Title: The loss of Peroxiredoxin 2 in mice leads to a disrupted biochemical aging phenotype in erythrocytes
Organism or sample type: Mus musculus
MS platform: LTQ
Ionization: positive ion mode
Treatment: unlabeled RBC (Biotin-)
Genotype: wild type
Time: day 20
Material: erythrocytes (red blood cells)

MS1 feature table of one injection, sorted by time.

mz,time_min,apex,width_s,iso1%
484.1,4.44,7.1e3,8,-
406.5,4.44,7.1e3,4,-
482.0,4.44,7.0e3,3,-
411.8,4.44,4.3e4,15,-
605.5,4.44,7.9e3,3,44
175.0,4.45,5.2e4,90,-
465.2,4.45,1.5e4,2,-
162.1,4.45,1.5e4,32,-
466.2,4.45,1.2e4,2,36
360.2,4.45,7.8e3,4,-
404.3,4.45,7.1e3,10,-
370.2,4.45,7.0e3,2,-
426.2,4.46,4.8e4,3,37
431.3,4.46,2.9e4,3,28
456.2,4.46,2.0e4,3,-
409.2,4.46,1.7e4,6,-
420.1,4.46,1.2e4,9,-
625.8,4.46,1.1e4,3,53
429.1,4.46,6.7e3,6,-
408.4,4.47,1.4e4,7,-
388.2,4.47,1.0e4,9,-
620.2,4.47,9.6e3,2,-
413.2,4.47,1.4e4,8,32
358.2,4.47,6.8e3,9,-
371.3,4.48,6.7e3,7,-
220.0,4.49,3.8e4,3,-
225.1,4.49,2.0e4,20,-
332.1,4.49,9.4e3,3,-
457.2,4.49,8.0e3,5,-
370.5,4.49,7.0e3,3,-
470.2,4.49,3.4e4,2,27
192.1,4.49,2.7e4,4,-
475.3,4.49,1.7e4,3,-
539.0,4.49,1.3e4,2,-
657.0,4.49,7.2e3,2,-
357.4,4.49,6.8e3,2,-
509.6,4.49,6.7e3,6,-
404.0,4.50,1.8e4,2,-
655.4,4.50,1.1e4,2,-
403.1,4.50,1.0e4,4,-
390.4,4.50,9.7e3,5,-
409.4,4.51,1.6e4,5,-
405.1,4.51,1.2e4,2,-
504.0,4.52,1.3e4,3,-
311.2,4.52,1.1e4,7,-
340.2,4.52,1.0e4,3,-
669.7,4.52,9.7e3,2,-
519.4,4.52,9.1e3,6,-
684.5,4.52,8.9e3,2,-
505.0,4.52,8.1e3,2,-
411.3,4.53,5.2e4,6,-
399.3,4.53,2.8e4,2,25
408.8,4.53,1.6e4,5,-
377.1,4.53,8.3e3,2,-
214.1,4.54,3.3e4,3,-
270.1,4.54,3.0e4,3,-
528.5,4.54,9.5e3,3,-
241.2,4.54,2.7e4,3,-
236.1,4.54,2.2e4,6,-
810.9,4.54,1.6e4,6,-
439.2,4.54,1.0e4,10,-
342.3,4.55,9.0e3,5,-
384.2,4.56,1.4e4,5,-
369.3,4.57,1.0e4,6,-
728.4,4.57,9.3e3,2,-
539.9,4.57,9.1e3,3,-
558.2,4.57,8.3e3,5,49
210.1,4.57,6.8e4,2,-
232.1,4.57,3.9e4,3,-
269.0,4.57,3.0e4,2,-
277.1,4.57,1.1e4,27,-
433.4,4.57,1.0e4,4,-
321.1,4.57,9.4e3,2,-
624.8,4.57,8.4e3,2,-
832.3,4.57,7.4e3,4,-
834.3,4.57,7.3e3,3,-
208.2,4.58,3.9e4,3,-
115.2,4.58,1.7e4,31,-
619.2,4.58,1.3e4,2,-
561.9,4.58,1.2e4,2,-
233.1,4.59,4.3e4,2,-
574.1,4.59,1.1e4,5,-
469.1,4.59,1.1e4,2,-
460.3,4.59,1.0e4,5,45
461.9,4.59,1.0e4,4,-
448.2,4.59,7.2e3,2,-
675.1,4.59,7.0e3,3,-
373.2,4.59,4.1e4,2,-
372.2,4.59,3.4e4,2,-
374.2,4.59,2.1e4,2,40
371.2,4.59,1.9e4,3,-
465.2,4.59,1.7e4,2,-
467.3,4.59,1.5e4,2,46
156.2,4.59,1.0e4,7,-
458.1,4.59,1.0e4,2,-
457.0,4.59,8.2e3,2,-
536.3,4.60,4.1e4,2,29
393.2,4.60,2.2e4,2,-
327.2,4.60,2.0e4,4,-
584.1,4.60,1.7e4,3,-
810.4,4.60,1.5e4,9,-
578.2,4.60,1.5e4,2,52
552.2,4.60,1.1e4,2,38
573.3,4.60,1.0e4,4,-
487.4,4.60,6.7e3,2,-
595.1,4.61,1.2e4,3,-
293.2,4.61,1.1e4,9,-
303.4,4.61,1.0e4,3,-
576.2,4.61,8.4e3,2,-
261.2,4.61,1.8e4,8,-
412.8,4.61,1.7e4,5,-
583.6,4.61,1.1e4,2,-
596.2,4.61,9.8e3,3,-
590.6,4.61,7.8e3,4,-
315.2,4.62,6.6e4,2,-
337.2,4.62,4.8e4,2,-
313.2,4.62,3.9e4,3,-
338.2,4.62,3.2e4,3,-
270.2,4.62,2.9e4,3,-
339.2,4.62,1.7e4,3,-
328.2,4.62,1.4e4,8,-
606.5,4.62,1.3e4,3,-
601.9,4.62,1.2e4,3,37
607.4,4.62,1.2e4,2,-
598.3,4.62,6.7e3,3,-
269.2,4.63,5.1e4,3,-
312.2,4.63,1.7e4,4,-
399.3,4.63,1.4e4,10,-
345.2,4.63,1.3e4,5,-
422.2,4.63,1.0e4,2,-
398.1,4.63,9.6e3,7,-
416.1,4.63,8.9e3,6,-
358.5,4.63,8.4e3,2,-
365.1,4.63,7.4e3,4,-
613.3,4.63,7.0e3,2,-
452.1,4.63,6.7e3,2,-
310.2,4.64,1.1e4,2,-
608.4,4.64,1.0e4,3,-
620.4,4.64,8.0e3,4,-
411.1,4.64,3.8e4,13,-
352.2,4.64,1.5e4,6,-
629.4,4.64,9.9e3,2,-
351.2,4.64,9.2e3,7,-
356.2,4.64,9.1e3,5,-
831.9,4.64,7.9e3,2,-
805.2,4.64,7.7e3,3,-
619.5,4.64,6.7e3,3,-
628.0,4.65,3.9e4,2,-
404.2,4.65,1.2e4,3,-
634.6,4.65,1.0e4,3,-
353.0,4.65,9.6e3,5,-
405.1,4.65,8.5e3,3,-
630.1,4.65,8.0e3,4,-
565.9,4.65,7.1e3,4,-
411.7,4.66,4.5e4,18,-
639.0,4.66,3.1e4,2,-
286.1,4.66,1.8e4,15,-
625.9,4.66,1.2e4,3,-
413.6,4.66,1.2e4,6,-
462.3,4.66,9.3e3,2,-
320.1,4.66,9.3e3,15,-
813.1,4.66,8.4e3,7,29
635.3,4.66,7.5e3,3,-
409.1,4.66,1.8e4,6,-
489.2,4.66,8.9e3,3,48
610.9,4.66,6.7e3,4,-
650.1,4.67,2.1e4,3,-
651.2,4.67,1.6e4,3,-
646.2,4.67,1.2e4,3,61
645.4,4.67,8.2e3,3,-
245.1,4.68,6.2e4,2,-
241.1,4.68,4.7e4,3,-
177.0,4.68,4.1e4,87,-
661.1,4.68,2.9e4,2,55
658.9,4.68,9.8e3,3,-
379.2,4.68,9.3e3,6,-
434.4,4.68,8.2e3,2,-
648.2,4.68,7.7e3,3,-
598.2,4.68,7.1e3,3,-
242.2,4.68,2.5e4,4,-
328.2,4.68,1.2e4,9,-
367.3,4.68,9.3e3,17,-
435.8,4.68,9.0e3,3,-
370.2,4.68,8.4e3,3,-
520.3,4.68,7.3e3,2,-
683.1,4.69,4.1e4,2,38
678.8,4.69,2.4e4,3,40
673.6,4.69,1.5e4,2,59
435.3,4.69,1.0e4,3,-
541.5,4.69,9.7e3,3,-
670.1,4.69,9.2e3,2,-
372.5,4.69,8.4e3,3,-
370.4,4.69,7.7e3,4,-
532.7,4.69,7.4e3,5,-
694.1,4.70,4.2e4,3,52
689.8,4.70,1.8e4,3,43
560.0,4.70,1.5e4,2,-
119.1,4.70,1.1e4,21,-
389.5,4.70,1.0e4,3,-
566.2,4.70,9.7e3,3,-
328.9,4.70,9.7e3,3,-
405.1,4.70,9.1e3,4,-
693.3,4.70,8.5e3,4,-
406.1,4.70,7.6e3,5,-
705.1,4.71,5.0e4,1,39
558.9,4.71,2.2e4,2,-
410.2,4.71,2.1e4,8,-
341.3,4.71,8.2e3,9,-
343.2,4.71,1.7e4,4,-
559.5,4.71,1.5e4,3,-
707.5,4.71,1.5e4,2,30
564.2,4.71,1.2e4,2,-
557.6,4.71,8.5e3,3,-
701.8,4.71,7.3e3,1,-
576.6,4.72,6.5e4,2,-
586.2,4.72,6.0e4,3,-
577.5,4.72,4.1e4,2,-
567.8,4.72,3.8e4,3,-
578.6,4.72,3.1e4,2,38
717.4,4.72,2.3e4,2,-
569.9,4.72,1.7e4,2,-
711.7,4.72,1.6e4,2,70
688.0,4.72,1.5e4,2,-
714.1,4.72,1.2e4,2,-
344.2,4.72,1.1e4,5,-
423.1,4.72,1.0e4,5,-
573.9,4.72,1.0e4,3,-
562.9,4.72,9.8e3,2,-
347.3,4.72,8.5e3,8,-
112.2,4.72,6.7e3,6,-
727.2,4.73,5.7e4,2,64
587.3,4.73,4.7e4,2,-
445.3,4.73,3.6e4,3,43
582.0,4.73,3.5e4,2,-
722.9,4.73,2.4e4,1,68
571.5,4.73,1.7e4,3,-
709.9,4.73,1.0e4,3,-
348.2,4.73,8.7e3,7,-
470.2,4.73,8.1e3,3,-
366.3,4.73,7.3e3,3,-
590.9,4.73,2.9e4,3,-
739.2,4.73,2.4e4,2,-
580.1,4.73,2.0e4,3,-
593.5,4.73,1.7e4,2,-
729.9,4.73,1.7e4,1,43
580.8,4.73,1.4e4,3,-
368.6,4.73,8.4e3,4,-
732.5,4.73,8.1e3,2,-
489.3,4.74,5.1e4,2,31
548.2,4.74,4.3e4,4,-
744.8,4.74,2.5e4,2,49
740.7,4.74,2.2e4,2,-
592.6,4.74,2.1e4,2,-
589.2,4.74,1.8e4,2,-
747.0,4.74,1.5e4,2,-
751.7,4.74,1.3e4,3,-
736.1,4.74,1.2e4,2,-
296.1,4.74,1.2e4,19,-
439.3,4.74,1.0e4,7,-
759.8,4.75,5.3e4,3,-
608.3,4.75,5.0e4,2,-
761.6,4.75,3.7e4,1,63
614.4,4.75,3.1e4,2,-
598.1,4.75,2.4e4,3,-
749.7,4.75,2.2e4,3,-
811.8,4.75,1.9e4,5,-
409.0,4.75,1.2e4,5,-
743.1,4.75,1.0e4,2,-
421.3,4.75,8.2e3,4,-
610.3,4.76,3.3e4,2,-
773.7,4.76,2.8e4,3,-
767.0,4.76,2.3e4,1,-
758.2,4.76,1.3e4,3,-
524.1,4.76,7.6e3,2,-
619.2,4.76,4.0e4,2,-
533.5,4.76,3.5e4,4,-
527.5,4.76,2.6e4,3,-
769.5,4.76,2.3e4,2,-
510.1,4.76,9.7e3,2,-
375.2,4.76,7.4e3,4,-
511.0,4.76,7.3e3,3,-
764.3,4.76,7.0e3,3,-
789.0,4.77,4.9e4,3,-
627.9,4.77,3.0e4,3,-
525.0,4.77,1.7e4,4,-
306.5,4.77,1.6e4,4,-
520.4,4.77,1.6e4,3,43
526.3,4.77,1.5e4,2,-
275.2,4.77,1.0e4,12,-
358.3,4.77,8.9e3,2,-
334.4,4.77,8.0e3,2,-
518.1,4.77,7.6e3,5,-
542.1,4.78,5.3e4,2,-
636.7,4.78,4.7e4,2,-
810.9,4.78,4.3e4,4,-
307.2,4.78,4.2e4,2,-
633.3,4.78,3.8e4,2,-
795.6,4.78,3.6e4,1,-
315.2,4.78,3.4e4,2,-
802.8,4.78,1.6e4,2,-
537.5,4.78,1.2e4,2,-
798.3,4.78,1.1e4,2,-
815.2,4.78,6.6e4,2,-
188.1,4.78,6.4e4,2,-
551.1,4.78,5.4e4,2,28
642.2,4.78,5.3e4,2,39
650.6,4.78,3.2e4,3,-
159.2,4.78,2.7e4,2,-
799.6,4.78,2.3e4,2,-
193.2,4.78,2.1e4,3,-
810.5,4.78,2.0e4,4,-
820.8,4.78,1.0e4,2,-
539.6,4.79,4.6e4,1,-
833.0,4.79,4.3e4,2,-
813.2,4.79,4.2e4,2,-
651.0,4.79,3.8e4,2,-
829.0,4.79,3.0e4,2,-
817.8,4.79,3.0e4,2,-
260.1,4.79,2.6e4,4,-
329.3,4.79,2.6e4,10,-
425.9,4.79,1.7e4,2,-
403.5,4.79,9.6e3,3,-
353.2,4.79,7.5e3,5,-
666.3,4.80,6.6e4,3,-
671.9,4.80,6.5e4,2,-
849.5,4.80,6.0e4,2,74
569.5,4.80,5.9e4,2,-
552.9,4.80,4.0e4,2,-
860.2,4.80,3.7e4,4,-
554.3,4.80,3.3e4,3,52
560.2,4.80,2.5e4,2,-
841.0,4.80,2.5e4,1,-
840.1,4.80,1.6e4,2,-
532.2,4.80,1.4e4,5,-
393.2,4.80,1.0e4,4,-
334.0,4.80,9.0e3,4,-
688.5,4.80,6.6e4,2,-
195.1,4.80,5.3e4,17,-
855.3,4.80,5.3e4,1,-
272.1,4.80,5.1e4,2,-
861.6,4.80,4.6e4,2,-
844.0,4.80,4.4e4,1,13
584.2,4.80,4.1e4,6,-
836.3,4.80,2.3e4,2,-
266.3,4.80,1.9e4,3,-
835.3,4.80,1.8e4,4,-
333.2,4.80,1.6e4,2,-
834.3,4.80,1.1e4,2,-
680.5,4.81,6.4e4,2,-
697.9,4.81,6.0e4,3,-
872.5,4.81,5.6e4,2,16
574.8,4.81,4.9e4,2,-
591.5,4.81,3.2e4,3,-
373.3,4.81,1.6e4,4,-
863.0,4.81,1.4e4,1,-
405.3,4.81,1.1e4,2,-
404.3,4.81,8.0e3,4,-
376.2,4.81,8.0e3,2,-
707.2,4.82,6.4e4,2,-
894.4,4.82,4.7e4,2,-
859.0,4.82,4.2e4,2,-
877.0,4.82,3.1e4,3,-
890.0,4.82,1.6e4,2,-
879.3,4.82,9.7e3,3,-
903.2,4.82,6.9e4,2,-
712.6,4.82,6.7e4,1,-
603.1,4.82,6.7e4,2,-
716.0,4.82,6.2e4,2,-
728.7,4.82,5.1e4,4,-
904.8,4.82,4.7e4,2,-
702.5,4.82,4.3e4,3,-
222.2,4.82,1.7e4,14,-
276.2,4.82,1.3e4,4,-
326.7,4.82,1.2e4,2,-
470.3,4.82,1.1e4,2,-
733.4,4.83,6.4e4,2,-
741.9,4.83,5.9e4,2,-
925.2,4.83,5.5e4,2,-
905.7,4.83,4.7e4,2,35
916.7,4.83,4.7e4,2,-
921.0,4.83,3.8e4,2,-
738.9,4.83,3.8e4,3,-
909.9,4.83,1.9e4,2,-
409.5,4.83,1.4e4,4,-
621.6,4.84,6.5e4,2,-
550.2,4.84,6.1e4,2,-
756.6,4.84,5.6e4,2,-
742.5,4.84,4.6e4,1,-
751.1,4.84,3.9e4,2,-
544.0,4.84,3.0e4,2,-
538.3,4.84,2.6e4,2,-
531.3,4.84,2.2e4,2,-
760.1,4.84,6.2e4,2,-
649.4,4.84,5.5e4,2,-
768.9,4.84,4.6e4,2,-
282.3,4.84,3.6e4,2,-
559.1,4.84,2.8e4,3,-
546.9,4.84,2.3e4,2,-
966.7,4.84,8.6e3,4,-
664.2,4.85,6.8e4,2,-
